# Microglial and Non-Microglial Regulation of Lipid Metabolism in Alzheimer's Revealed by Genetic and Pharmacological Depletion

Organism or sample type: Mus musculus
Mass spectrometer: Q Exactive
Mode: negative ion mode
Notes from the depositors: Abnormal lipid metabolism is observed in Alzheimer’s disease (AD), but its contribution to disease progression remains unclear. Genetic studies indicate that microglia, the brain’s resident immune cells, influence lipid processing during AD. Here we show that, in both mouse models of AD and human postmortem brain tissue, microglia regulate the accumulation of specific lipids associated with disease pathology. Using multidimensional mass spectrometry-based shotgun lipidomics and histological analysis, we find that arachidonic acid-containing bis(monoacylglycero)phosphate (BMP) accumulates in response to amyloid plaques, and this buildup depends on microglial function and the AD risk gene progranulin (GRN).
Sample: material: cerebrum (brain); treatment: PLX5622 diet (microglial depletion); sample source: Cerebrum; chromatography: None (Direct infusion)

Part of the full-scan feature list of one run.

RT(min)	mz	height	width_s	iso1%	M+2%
0.06	809.934	7.4e4	2	-	-
0.06	886.841	7.4e4	2	-	-
0.06	673.479	7.3e4	2	-	-
0.06	737.491	7.2e4	2	64	-
0.06	760.510	6.9e4	2	-	-
0.06	617.945	6.8e4	2	-	-
0.06	736.483	6.0e4	2	71	-
0.06	992.920	6.0e4	2	-	-
0.06	634.946	5.9e4	2	-	-
0.06	626.948	5.7e4	2	-	-
0.06	684.942	5.5e4	2	-	-
0.06	816.573	5.4e4	2	-	-
0.06	575.945	5.4e4	2	-	-
0.06	790.936	5.1e4	2	-	-
0.06	727.506	5.1e4	2	61	-
0.06	724.483	5.0e4	2	-	-
0.06	610.449	4.9e4	2	-	-
0.06	693.443	4.8e4	2	-	-
0.06	843.431	4.8e4	2	-	-
0.06	593.448	4.6e4	2	-	-
0.06	826.431	4.6e4	2	-	-
0.06	748.484	4.5e4	2	119	-
0.06	758.931	4.5e4	2	-	-
0.06	907.634	4.4e4	2	-	-
0.06	735.476	4.3e4	2	-	-
0.06	909.423	4.3e4	2	-	-
0.06	734.939	4.1e4	2	-	-
0.06	726.499	4.1e4	2	-	-
0.06	893.427	3.9e4	2	-	-
0.06	747.477	3.7e4	2	-	-
0.06	713.491	3.4e4	2	-	-
0.06	577.453	3.0e4	2	-	-
0.06	650.941	2.9e4	2	-	-
0.06	751.503	2.3e4	2	-	-
0.06	618.446	2.2e4	2	-	-
0.06	966.915	1.9e4	2	-	-
0.06	723.978	1.9e4	2	-	-
0.06	624.951	1.6e4	2	-	-
0.06	785.438	9.5e3	1	-	-
0.06	818.577	9.3e3	4	-	-
0.06	578.912	8.7e3	3	-	-
0.06	944.883	8.5e3	4	-	-
0.06	874.931	7.2e3	4	-	-
0.06	960.931	6.2e3	3	-	-
0.06	608.941	6.1e3	3	-	-
0.06	907.925	6.1e3	4	-	-
0.07	615.307	6.4e3	4	-	-
0.10	909.926	7.1e4	7	-	-
0.10	769.500	6.1e4	7	-	-
0.10	734.970	4.7e4	7	-	-
0.10	959.922	4.6e4	6	-	-
0.10	728.511	4.4e4	7	-	-
0.10	803.561	3.6e4	6	-	-
0.10	800.541	3.4e4	7	-	-
0.10	934.421	2.8e4	3	-	-
0.10	678.906	2.5e4	7	-	-
0.10	740.511	2.5e4	4	-	-
0.10	796.510	2.2e4	7	-	-
0.10	764.521	2.1e4	4	-	-
0.10	791.927	1.9e4	4	-	-
0.10	861.891	1.9e4	4	-	-
0.10	796.484	1.8e4	4	-	-
0.10	835.487	1.7e4	3	-	-
0.10	967.416	1.5e4	5	-	-
0.10	758.969	1.5e4	4	-	-
0.13	713.491	7.4e4	5	52	-
0.13	700.937	7.1e4	5	-	-
0.13	723.494	7.1e4	7	31	-
0.13	710.444	7.0e4	6	-	-
0.13	857.465	6.8e4	5	58	-
0.13	860.589	6.7e4	7	44	-
0.13	859.426	6.6e4	4	131	-
0.13	909.423	6.5e4	4	30	-
0.13	950.921	6.3e4	6	-	-
0.13	650.941	6.2e4	5	41	-
0.13	856.927	6.2e4	5	-	-
0.13	990.922	6.1e4	3	-	-
0.13	600.944	6.0e4	2	-	-
0.13	956.920	5.9e4	7	43	-
0.13	760.440	5.9e4	5	-	-
0.13	690.942	5.8e4	7	38	-
0.13	827.455	5.7e4	5	42	-
0.13	891.920	5.4e4	8	-	-
0.13	917.925	5.1e4	6	-	-
0.13	626.444	5.1e4	3	62	-
0.13	973.781	5.0e4	7	74	45
0.13	786.849	4.9e4	4	-	-
0.13	577.453	4.9e4	6	-	-
0.13	676.441	4.9e4	6	46	-
0.13	808.511	4.8e4	7	80	-
0.13	601.950	4.8e4	6	-	-
0.13	724.945	4.8e4	2	-	-
0.13	794.544	4.6e4	7	-	-
0.13	920.843	4.4e4	7	-	-
0.13	618.446	4.3e4	2	-	-
0.13	966.915	4.3e4	5	93	-
0.13	740.939	4.3e4	5	51	-
0.13	806.495	4.2e4	7	60	-
0.13	551.953	4.2e4	5	-	-
0.13	658.937	4.1e4	6	-	-
